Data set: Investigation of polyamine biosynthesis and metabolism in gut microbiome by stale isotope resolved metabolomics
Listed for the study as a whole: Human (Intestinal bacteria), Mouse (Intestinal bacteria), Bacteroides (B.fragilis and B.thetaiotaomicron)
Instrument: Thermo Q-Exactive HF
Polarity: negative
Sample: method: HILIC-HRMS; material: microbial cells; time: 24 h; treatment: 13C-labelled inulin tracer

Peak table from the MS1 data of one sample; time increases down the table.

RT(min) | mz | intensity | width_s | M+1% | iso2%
6.27 | 130.085 | 5.6e5 | 12 | - | -
6.28 | 128.033 | 1.6e6 | 3 | - | -
6.29 | 101.058 | 1.9e6 | 4 | - | -
6.30 | 65.012 | 3.2e6 | 7 | - | -
6.30 | 68.994 | 1.8e6 | 5 | - | -
6.30 | 62.995 | 8.4e5 | 4 | - | -
6.30 | 117.073 | 7.6e5 | 3 | - | -
6.30 | 94.978 | 7.5e5 | 4 | - | -
6.30 | 135.038 | 6.4e5 | 4 | - | -
6.33 | 176.045 | 8.1e6 | 7 | - | -
6.33 | 128.033 | 1.8e6 | 6 | - | -
6.35 | 91.020 | 4.7e6 | 4 | - | -
6.35 | 65.012 | 3.3e6 | 4 | - | -
6.35 | 115.074 | 2.0e6 | 6 | 6 | 55
6.35 | 94.978 | 1.3e6 | 2 | - | -
6.35 | 59.012 | 9.7e5 | 3 | - | -
6.35 | 93.032 | 7.9e5 | 5 | - | -
6.39 | 68.994 | 2.0e6 | 2 | - | -
6.39 | 144.064 | 5.3e5 | 9 | - | -
6.41 | 61.986 | 4.8e6 | 5 | - | -
6.41 | 174.038 | 4.6e6 | 19 | - | -
6.41 | 65.012 | 4.3e6 | 3 | 3 | -
6.41 | 91.020 | 3.8e6 | 2 | - | -
6.41 | 101.058 | 3.0e6 | 6 | 6 | -
6.41 | 68.994 | 2.6e6 | 3 | - | -
6.41 | 297.044 | 2.6e6 | 73 | - | -
6.41 | 165.038 | 1.8e6 | 29 | - | -
6.41 | 171.136 | 1.5e6 | 129 | 10 | -
6.41 | 61.994 | 1.4e6 | 4 | - | -
6.41 | 132.028 | 1.4e6 | 6 | 7 | 9
6.41 | 135.038 | 1.3e6 | 3 | 7 | -
6.41 | 59.012 | 1.1e6 | 3 | 6 | 2
6.41 | 143.105 | 9.8e5 | 60 | - | -
6.41 | 87.043 | 9.3e5 | 5 | - | -
6.41 | 121.027 | 9.3e5 | 5 | 9 | -
6.41 | 166.052 | 7.5e5 | 6 | - | -
6.41 | 151.060 | 7.3e5 | 3 | - | -
6.41 | 117.017 | 7.2e5 | 3 | 10 | 20
6.41 | 93.032 | 7.1e5 | 25 | - | -
6.41 | 114.054 | 6.6e5 | 9 | - | -
6.41 | 157.121 | 6.4e5 | 19 | 10 | -
6.41 | 130.085 | 6.3e5 | 2 | - | -
6.41 | 85.002 | 5.6e5 | 4 | - | -
6.41 | 147.027 | 5.4e5 | 11 | 5 | -
6.41 | 190.015 | 4.7e5 | 6 | 20 | -
6.41 | 128.033 | 3.5e6 | 2 | 5 | 3
6.41 | 117.073 | 1.4e6 | 2 | - | -
6.41 | 150.057 | 8.1e5 | 3 | - | -
6.43 | 59.012 | 7.6e5 | 3 | - | -
6.45 | 167.994 | 1.8e6 | 3 | - | -
6.45 | 117.073 | 9.9e5 | 2 | - | -
6.47 | 61.986 | 2.7e6 | 4 | - | -
6.48 | 117.073 | 8.1e5 | 1 | - | -
6.50 | 101.058 | 2.2e6 | 4 | - | -
6.50 | 68.994 | 1.9e6 | 3 | - | -
6.50 | 117.073 | 1.1e6 | 2 | - | -
6.50 | 59.012 | 9.1e5 | 3 | - | -
6.50 | 150.057 | 4.6e5 | 3 | - | -
6.52 | 94.978 | 8.3e5 | 3 | - | -
6.52 | 128.033 | 1.5e6 | 1 | - | -
6.53 | 65.012 | 3.4e6 | 8 | - | -
6.54 | 68.994 | 2.5e6 | 2 | - | -
6.54 | 61.986 | 4.1e6 | 10 | - | -
6.54 | 115.074 | 1.7e6 | 2 | 10 | 89
6.54 | 96.967 | 1.0e6 | 4 | - | -
6.55 | 128.033 | 2.9e6 | 1 | - | -
6.55 | 242.076 | 1.4e6 | 11 | 13 | -
6.55 | 132.028 | 1.2e6 | 11 | - | -
6.55 | 114.054 | 1.1e6 | 2 | - | -
6.55 | 135.038 | 9.3e5 | 5 | - | -
6.55 | 121.027 | 7.8e5 | 29 | 9 | -
6.55 | 150.057 | 6.5e5 | 1 | - | -
6.55 | 298.044 | 5.3e5 | 17 | - | -
6.55 | 258.180 | 5.1e5 | 16 | 14 | -
6.55 | 115.074 | 1.9e6 | 1 | 9 | 81
6.55 | 59.012 | 9.8e5 | 6 | - | -
6.55 | 87.043 | 8.4e5 | 14 | 6 | -
6.56 | 101.058 | 2.6e6 | 3 | - | -
6.56 | 96.967 | 1.0e6 | 1 | - | -
6.57 | 91.020 | 4.5e6 | 5 | - | -
6.57 | 117.073 | 1.3e6 | 3 | 9 | 4
6.58 | 65.012 | 2.7e6 | 2 | - | -
6.59 | 96.967 | 1.0e6 | 3 | - | -
6.60 | 62.995 | 6.4e5 | 2 | - | -
6.60 | 135.038 | 6.9e5 | 3 | - | -
6.61 | 128.033 | 2.0e6 | 4 | - | -
6.62 | 115.074 | 1.2e6 | 2 | 10 | 57
6.62 | 96.967 | 8.7e5 | 2 | - | -
6.63 | 101.058 | 2.1e6 | 7 | - | -
6.63 | 94.978 | 5.1e5 | 2 | - | -
6.64 | 135.038 | 7.1e5 | 2 | - | -
6.64 | 150.057 | 4.9e5 | 4 | - | -
6.64 | 243.060 | 4.7e5 | 11 | - | -
6.64 | 65.012 | 3.3e6 | 11 | - | -
6.64 | 68.994 | 1.8e6 | 7 | 1 | -
6.64 | 128.033 | 1.6e6 | 2 | - | -
6.64 | 115.074 | 1.5e6 | 2 | - | -
6.64 | 114.054 | 1.0e6 | 3 | - | -
6.67 | 101.058 | 2.1e6 | 2 | - | -
6.67 | 59.012 | 9.3e5 | 8 | - | -
6.68 | 115.074 | 1.3e6 | 3 | - | -
6.69 | 114.054 | 1.3e6 | 3 | - | -
6.72 | 68.994 | 1.5e6 | 2 | - | -
6.72 | 98.964 | 6.3e5 | 7 | - | -
6.74 | 128.033 | 1.5e6 | 6 | - | -
6.74 | 87.043 | 5.7e5 | 3 | - | -
6.75 | 114.054 | 2.5e6 | 4 | - | -
6.75 | 68.994 | 1.5e6 | 2 | - | -
6.75 | 115.074 | 1.3e6 | 4 | - | -
6.75 | 98.964 | 8.6e5 | 2 | - | -
6.76 | 150.040 | 1.0e6 | 4 | - | -
6.79 | 114.054 | 5.6e6 | 2 | - | -
6.79 | 91.020 | 5.0e6 | 3 | 2 | 4
6.79 | 96.967 | 4.1e6 | 2 | - | -
6.79 | 101.058 | 2.8e6 | 8 | - | -
6.79 | 68.994 | 2.4e6 | 4 | - | -
6.79 | 115.074 | 1.8e6 | 4 | 7 | -
6.79 | 98.964 | 1.4e6 | 4 | - | -
6.79 | 94.978 | 1.3e6 | 4 | - | -
6.79 | 59.012 | 9.9e5 | 5 | - | -
6.79 | 164.036 | 9.8e5 | 9 | - | -
6.79 | 93.032 | 8.8e5 | 15 | 8 | -
6.79 | 75.007 | 5.7e5 | 3 | - | -
6.79 | 73.027 | 4.8e5 | 76 | - | -
6.79 | 150.057 | 4.6e5 | 9 | - | -
6.80 | 128.033 | 1.4e6 | 3 | - | -
6.82 | 96.967 | 3.0e6 | 4 | - | -
6.82 | 116.069 | 1.1e6 | 6 | - | -
6.86 | 167.994 | 1.6e6 | 2 | - | -
6.86 | 164.036 | 9.9e5 | 2 | - | -
6.86 | 59.012 | 7.2e5 | 4 | - | -
6.87 | 115.074 | 1.5e6 | 2 | - | -
6.87 | 98.964 | 1.1e6 | 2 | - | -
6.89 | 176.045 | 8.9e6 | 14 | - | -
6.89 | 277.084 | 4.6e6 | 13 | 12 | 5
6.89 | 61.986 | 3.9e6 | 7 | - | -
6.89 | 65.012 | 3.4e6 | 11 | - | -
6.89 | 101.058 | 2.7e6 | 6 | - | -
6.89 | 150.040 | 2.4e6 | 10 | 5 | -
6.89 | 68.994 | 2.3e6 | 12 | - | -
6.89 | 98.964 | 2.1e6 | 3 | - | -
6.89 | 115.074 | 1.8e6 | 12 | - | -
6.89 | 164.036 | 1.7e6 | 4 | - | -
6.89 | 61.994 | 1.6e6 | 2 | - | -
6.89 | 132.028 | 1.2e6 | 13 | - | -
6.89 | 135.038 | 1.1e6 | 6 | - | -
6.89 | 87.043 | 9.1e5 | 27 | 3 | 7
6.89 | 143.105 | 7.1e5 | 9 | - | -
6.89 | 345.211 | 6.4e5 | 10 | 21 | -
6.89 | 150.057 | 5.0e5 | 5 | - | -
6.90 | 128.033 | 1.9e6 | 3 | - | -
6.90 | 165.038 | 1.5e6 | 9 | - | -
6.90 | 62.995 | 6.2e5 | 3 | - | -
6.92 | 91.020 | 3.4e6 | 3 | - | -
6.92 | 94.978 | 1.0e6 | 5 | - | -
6.92 | 147.047 | 7.6e5 | 26 | - | -
6.95 | 91.020 | 2.6e6 | 3 | - | -
6.96 | 164.036 | 1.6e6 | 2 | - | -
6.96 | 135.038 | 8.8e5 | 2 | - | -
6.96 | 121.027 | 6.7e5 | 3 | - | -
6.97 | 128.033 | 1.4e6 | 2 | - | -
6.97 | 142.048 | 5.6e5 | 18 | 7 | -
7.01 | 143.105 | 5.3e5 | 2 | - | -
7.02 | 114.054 | 1.4e7 | 10 | 0 | -
7.02 | 164.036 | 1.6e6 | 4 | - | -
7.02 | 134.892 | 1.1e6 | 6 | - | -
7.02 | 135.038 | 9.1e5 | 5 | 8 | -
7.03 | 91.020 | 1.8e6 | 2 | 6 | 8
7.03 | 128.033 | 1.3e6 | 5 | - | -
7.03 | 98.964 | 2.5e6 | 5 | 2 | -
7.03 | 101.058 | 2.3e6 | 13 | - | -
7.03 | 68.994 | 2.0e6 | 2 | - | -
7.03 | 62.995 | 1.2e6 | 8 | - | -
7.04 | 164.036 | 1.4e6 | 20 | - | -
7.04 | 115.057 | 7.9e5 | 17 | - | -
7.07 | 65.012 | 2.2e6 | 1 | - | -
7.07 | 68.994 | 1.3e6 | 2 | - | -
7.08 | 134.892 | 6.9e5 | 2 | - | -
7.08 | 135.038 | 6.1e5 | 1 | - | -
7.10 | 65.012 | 2.9e6 | 10 | - | -
7.10 | 59.012 | 7.9e5 | 3 | - | -
7.11 | 128.033 | 1.3e6 | 2 | - | -
7.11 | 114.054 | 1.1e7 | 7 | - | -
7.11 | 68.994 | 1.5e6 | 3 | - | -
7.11 | 167.994 | 1.4e6 | 1 | - | -
7.12 | 61.986 | 1.9e6 | 3 | - | -
7.14 | 176.045 | 9.1e6 | 6 | - | -
7.14 | 61.986 | 2.9e6 | 6 | - | -
7.14 | 128.033 | 1.8e6 | 4 | - | -
7.14 | 121.027 | 6.4e5 | 10 | - | -
7.15 | 96.967 | 9.6e6 | 13 | - | -
7.15 | 91.020 | 4.2e6 | 3 | 2 | -
7.15 | 98.964 | 3.4e6 | 5 | - | -
7.15 | 101.058 | 2.4e6 | 5 | - | -
7.15 | 68.994 | 1.9e6 | 4 | - | -
7.15 | 115.074 | 1.4e6 | 4 | - | -
7.18 | 134.892 | 1.1e6 | 1 | - | -
7.19 | 146.043 | 1.3e7 | 10 | - | -
7.19 | 176.045 | 1.1e7 | 4 | - | -
7.19 | 435.124 | 3.4e6 | 28 | 17 | -
